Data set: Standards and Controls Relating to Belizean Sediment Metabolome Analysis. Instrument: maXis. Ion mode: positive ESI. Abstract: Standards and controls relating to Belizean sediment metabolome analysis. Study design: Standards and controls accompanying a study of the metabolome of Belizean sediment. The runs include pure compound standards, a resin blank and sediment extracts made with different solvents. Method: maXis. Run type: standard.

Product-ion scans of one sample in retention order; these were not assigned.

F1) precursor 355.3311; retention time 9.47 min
355.326 100
296.293 72
100.075 42
331.297 39
99.089 36
353.279 24
95.016 20
332.305 18
237.199 18
327.336 18
313.288 14
156.126 14
207.875 13
299.203 13
129.074 11
188.068 11
297.314 11
331.180 11

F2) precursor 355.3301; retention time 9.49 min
355.333 100
99.092 23
100.073 22
117.102 22
327.337 21
296.298 18
349.319 17
89.045 17
353.277 14
77.011 11
353.371 11
331.306 9
285.181 9
298.933 9
328.342 9
325.336 8
101.072 8
303.198 7

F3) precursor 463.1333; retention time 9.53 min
223.061 100
297.089 65
299.056 60
225.045 39
283.023 38
371.101 33
226.042 23
164.986 20
285.016 18
281.054 16
207.030 16
167.052 13
305.899 13
359.036 13
149.036 12
149.061 11
271.180 11
209.011 10

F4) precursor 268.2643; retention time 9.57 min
268.263 100
229.992 15
125.100 14
97.100 13
80.950 11
195.174 10
222.003 10
175.148 9
169.052 8
193.165 8
168.032 6
243.957 6
244.922 5

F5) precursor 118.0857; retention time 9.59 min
118.085 100
76.933 6

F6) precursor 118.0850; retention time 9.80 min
118.085 100
76.935 11
104.940 5

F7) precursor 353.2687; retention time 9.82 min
353.266 100
331.309 19
351.207 8
237.849 8
95.014 7
196.871 6
250.808 5
349.311 5
131.090 5
149.094 4

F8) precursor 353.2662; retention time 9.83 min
353.266 100
331.303 18
332.308 6
313.300 5
117.073 5
75.020 5
152.033 5
310.352 4
178.935 4
340.883 4
274.963 3
335.905 3
338.342 3
340.269 3
348.919 3
161.101 3
187.148 3
330.832 3

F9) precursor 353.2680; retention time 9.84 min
353.267 100
146.108 15
331.301 13
113.078 10
181.163 8
351.299 7
286.822 6
314.943 6
229.870 6
290.952 6
337.065 6
192.859 5
306.250 5
351.238 5
257.111 4
167.068 4
333.305 4

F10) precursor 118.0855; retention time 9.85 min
118.086 100
94.943 13
108.519 10

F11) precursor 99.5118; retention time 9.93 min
88.004 100
78.998 32
98.006 26
97.012 15
89.003 11
96.010 7

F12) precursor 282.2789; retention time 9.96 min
282.279 100
265.253 13
247.238 12
125.140 10
243.234 9
245.230 9
266.249 8
263.229 8
83.086 6
139.111 6
201.101 6
248.096 6
248.138 6
262.940 6
135.117 5
226.163 5
142.116 5
179.171 5

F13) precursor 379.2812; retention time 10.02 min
325.000 100
243.925 97
80.958 93
269.115 93
256.814 83
359.952 83
227.077 80
335.250 73
262.003 70
141.088 67
256.149 67
318.919 67
339.188 67
323.153 63
261.073 57
278.816 53
317.987 53
344.811 53

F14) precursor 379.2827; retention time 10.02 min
379.283 100
98.068 10
329.276 9
353.824 9
324.732 7
333.861 7
293.993 7
339.810 7
326.697 6
374.841 5
281.097 4
332.985 4

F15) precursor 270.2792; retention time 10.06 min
270.281 100
139.074 7
146.975 7
212.996 7
211.088 6
253.217 5

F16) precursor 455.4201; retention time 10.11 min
352.358 100
455.420 44
353.364 24
354.373 3

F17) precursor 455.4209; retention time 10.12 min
352.358 100
455.421 31
353.360 21
354.368 2

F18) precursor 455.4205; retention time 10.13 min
352.357 100
455.421 40
353.364 18
354.364 5

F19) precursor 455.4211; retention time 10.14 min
352.358 100
455.421 44
353.362 23
354.366 5

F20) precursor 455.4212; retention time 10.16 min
352.359 100
455.421 32
353.359 21
354.367 5

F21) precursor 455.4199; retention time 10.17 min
352.358 100
455.419 21
353.362 20
354.367 5

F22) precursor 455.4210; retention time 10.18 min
352.358 100
455.420 36
353.361 28
354.358 2

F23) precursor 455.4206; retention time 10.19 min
352.359 100
455.418 37
353.364 32
351.247 3
168.038 2
354.369 2
156.143 2
101.003 2
228.149 2
412.868 2

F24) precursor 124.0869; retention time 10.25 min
124.086 100
84.043 11
115.963 5

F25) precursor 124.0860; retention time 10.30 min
124.087 100
124.036 19
123.081 7

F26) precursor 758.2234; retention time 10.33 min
758.225 100
299.062 75
504.112 61
429.090 41
503.112 35
285.010 28
239.097 25
506.115 24
415.040 22
430.091 22
147.066 20
221.084 20
359.033 18
475.021 18
344.972 17
301.058 15
246.848 14
223.079 14

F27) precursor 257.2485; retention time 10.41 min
257.247 100
145.119 10
89.061 9
167.152 8
103.074 7
121.102 7
198.862 6
116.080 6
177.149 6
117.093 5
198.078 4
230.864 4
85.105 4
111.117 4
236.004 4
77.012 3
155.179 3

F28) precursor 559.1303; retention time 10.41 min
559.133 100
373.097 9
300.060 8
285.004 7
357.087 7
359.061 7
266.999 6
375.064 6
429.722 5
449.147 5
254.823 5
223.066 5
372.104 5
225.002 4
331.920 4
439.312 4
226.058 4
196.974 4

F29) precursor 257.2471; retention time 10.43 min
257.247 100
211.204 25
103.073 20
227.098 12
95.082 12
82.948 11
181.154 11
125.094 11
149.137 11
233.900 10
199.163 9
251.905 9
139.985 8
137.132 8
236.935 7

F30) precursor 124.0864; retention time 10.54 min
124.088 100
114.929 4

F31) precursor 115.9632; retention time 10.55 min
115.963 100
102.944 15
103.944 11

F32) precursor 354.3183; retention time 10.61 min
331.305 100
354.322 64
332.300 22
147.095 11
291.048 11
77.005 10
95.016 10
121.068 10
194.189 10
143.085 9
297.960 9
350.312 9
89.042 9
118.072 8
131.090 8
103.055 8
82.943 8
333.871 8

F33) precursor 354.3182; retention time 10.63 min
354.316 100
331.305 85
332.306 16
313.280 12
313.328 12
147.088 11
334.279 10
77.002 8
261.837 8
319.308 8
118.030 8
131.091 8
265.924 8
181.195 7
245.224 7
217.200 7
293.210 7
322.302 7

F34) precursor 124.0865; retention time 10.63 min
124.085 100
123.094 12
124.048 5

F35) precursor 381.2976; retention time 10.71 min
381.297 100
338.342 19
193.972 9
321.305 7
324.168 7
84.079 6
240.224 6
241.049 4
333.850 3

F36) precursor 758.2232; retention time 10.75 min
758.223 100
355.070 33
503.114 29
299.059 29
429.092 28
415.038 27
504.114 25
225.049 22
359.029 19
505.105 19
286.019 17
147.068 16
221.085 15
216.003 14
149.045 13
167.058 13
361.019 13
266.993 13

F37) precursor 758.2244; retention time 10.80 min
758.223 100
299.061 61
359.025 42
503.111 30
430.089 23
225.043 19
281.050 19
239.094 16
504.111 15
356.074 14
240.100 12
341.017 12
223.064 10
207.034 10
355.066 10
343.003 9
431.088 8
506.106 8

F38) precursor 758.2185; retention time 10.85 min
758.219 100
299.062 48
503.105 37
147.067 34
429.091 33
359.033 24
225.043 21
283.045 19
167.056 17
285.008 16
149.047 16
221.083 13
239.100 13
281.049 12
300.066 12
355.071 11
504.097 11
564.092 10

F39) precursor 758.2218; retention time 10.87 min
758.224 100
299.062 46
503.104 34
359.030 26
429.088 26
239.094 23
149.043 23
505.099 20
300.069 20
221.078 17
415.028 16
416.050 14
504.107 14
281.050 14
225.053 12
355.077 12
209.019 11
344.989 11

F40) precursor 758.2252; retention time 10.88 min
758.219 100
299.059 49
503.108 34
167.055 27
359.034 22
355.071 21
301.052 20
505.115 19
281.050 18
216.003 17
344.977 17
266.996 16
430.085 15
207.030 13
415.038 12
226.040 11
429.085 11
302.062 10

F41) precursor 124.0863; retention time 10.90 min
124.088 100
84.961 6
107.060 5

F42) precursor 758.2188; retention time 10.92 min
758.218 100
299.062 59
355.068 33
503.111 32
239.095 26
221.085 26
281.054 25
359.031 24
429.089 23
416.035 22
342.013 19
360.036 16
167.066 14
431.083 14
505.098 14
415.029 13
300.059 11
301.079 10

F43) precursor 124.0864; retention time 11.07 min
124.086 100
124.033 11
123.094 10

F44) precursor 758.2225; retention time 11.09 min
758.221 100
299.060 56
281.048 43
225.044 26
503.109 21
167.056 19
285.007 17
429.082 17
359.032 16
504.105 15
506.098 15
355.078 15
300.060 13
430.079 13
361.032 12
341.019 12
505.110 11
282.048 11

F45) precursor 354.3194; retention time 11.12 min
354.319 100
331.303 98
332.304 30
89.041 17
313.291 16
313.270 12
91.049 11
77.009 9
145.103 9
185.002 9
252.812 9
75.016 8
131.090 7
147.083 7
317.301 7
83.085 7
333.286 7
79.025 6

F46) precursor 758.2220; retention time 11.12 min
299.060 100
281.051 61
225.042 61
355.071 55
503.106 55
239.099 50
301.061 42
300.064 41
429.091 37
149.042 33
359.035 25
416.034 23
504.109 21
326.959 20
415.051 20
400.978 20
622.421 20
265.023 19

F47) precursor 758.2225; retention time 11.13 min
758.219 100
299.063 46
503.109 37
359.032 30
239.099 25
355.070 25
225.048 22
415.034 20
149.048 17
504.098 17
360.031 17
356.080 15
431.104 13
505.110 13
285.017 12
344.978 12
240.100 11
207.031 10

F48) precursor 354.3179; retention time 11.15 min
331.304 100
354.320 98
313.286 23
245.060 9
332.318 9
157.103 8
332.293 8
334.320 8
125.060 7
90.092 7
333.313 7
75.026 7
269.224 7
326.825 7
350.309 7
117.073 6
149.099 5
165.165 5

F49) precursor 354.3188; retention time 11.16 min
331.301 100
354.316 87
113.077 35
324.333 16
117.071 15
95.042 14
153.070 14
131.087 11
76.996 11
230.138 10
311.236 10
90.089 10
332.304 10
351.338 9
162.905 8
295.282 8
137.127 8
261.280 8

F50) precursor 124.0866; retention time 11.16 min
124.088 100
120.511 6
113.518 4

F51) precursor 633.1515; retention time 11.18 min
633.150 100
371.110 11
373.100 11
447.120 8
299.061 7
301.055 6
225.057 5
286.009 4
356.064 4
223.062 4
449.099 4
355.072 4
374.101 4
417.271 3
448.131 3
356.009 3
423.747 3
443.715 3

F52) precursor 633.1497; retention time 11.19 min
633.148 100
373.099 22
371.103 13
372.105 8
226.056 7
225.058 7
431.094 6
446.132 6
357.065 6
223.054 5
190.902 4
298.089 4
138.921 4
285.016 4
301.059 4
241.199 3
224.952 3
359.079 3

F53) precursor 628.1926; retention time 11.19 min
299.059 100
371.103 98
223.062 91
355.069 86
297.093 36
281.054 32
356.066 27
372.103 27
225.034 24
445.100 20
373.092 19
207.034 19
209.032 19
356.097 16
285.989 16
266.996 15
300.058 15
430.097 14

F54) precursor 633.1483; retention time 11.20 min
633.150 100
373.093 13
285.014 6
357.073 6
372.099 6
223.063 5
140.068 5
356.098 5
107.966 4
365.223 4
371.096 4
216.007 4
283.281 4
374.100 4
229.024 4
549.698 4
631.542 4
616.041 3

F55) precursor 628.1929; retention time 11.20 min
371.102 100
223.067 60
355.073 54
372.101 45
285.016 35
299.057 29
300.058 28
373.110 23
447.121 20
446.119 20
356.068 19
357.077 17
445.132 16
455.770 16
384.955 15
287.009 15
168.041 14
249.998 14

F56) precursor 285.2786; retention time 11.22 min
285.274 100
173.958 15
230.880 14
240.235 13
83.048 13
267.266 11
101.056 10
250.882 10
85.101 9
243.881 8
85.067 7
201.992 7
239.878 7

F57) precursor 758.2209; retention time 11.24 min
758.224 100
299.060 65
355.073 51
239.091 47
359.027 37
167.056 35
429.083 35
503.112 30
221.084 27
225.041 21
505.105 21
150.042 20
281.055 19
430.087 17
295.111 16
302.804 16
361.028 16
285.006 15

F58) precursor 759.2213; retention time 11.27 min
759.217 100
355.077 92
503.108 90
299.061 89
429.091 77
165.080 67
239.103 65
344.975 63
361.032 57
281.051 53
359.028 50
300.064 49
225.040 43
415.032 37
420.984 36
208.023 31
417.005 31
152.126 30

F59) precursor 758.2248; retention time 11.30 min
758.221 100
299.063 66
355.073 41
359.028 40
503.110 31
281.055 30
167.057 30
429.076 23
326.968 22
169.053 22
225.040 21
344.972 18
300.057 17
415.024 16
222.084 16
150.047 14
240.100 14
505.102 14

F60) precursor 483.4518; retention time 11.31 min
380.390 100
483.451 25
381.392 21
316.787 5
137.137 4
380.253 4
82.945 4
80.947 3
331.913 3
107.966 3
377.711 3
438.289 3
326.736 3
265.109 3
190.903 3
413.698 3
273.922 2
360.789 2
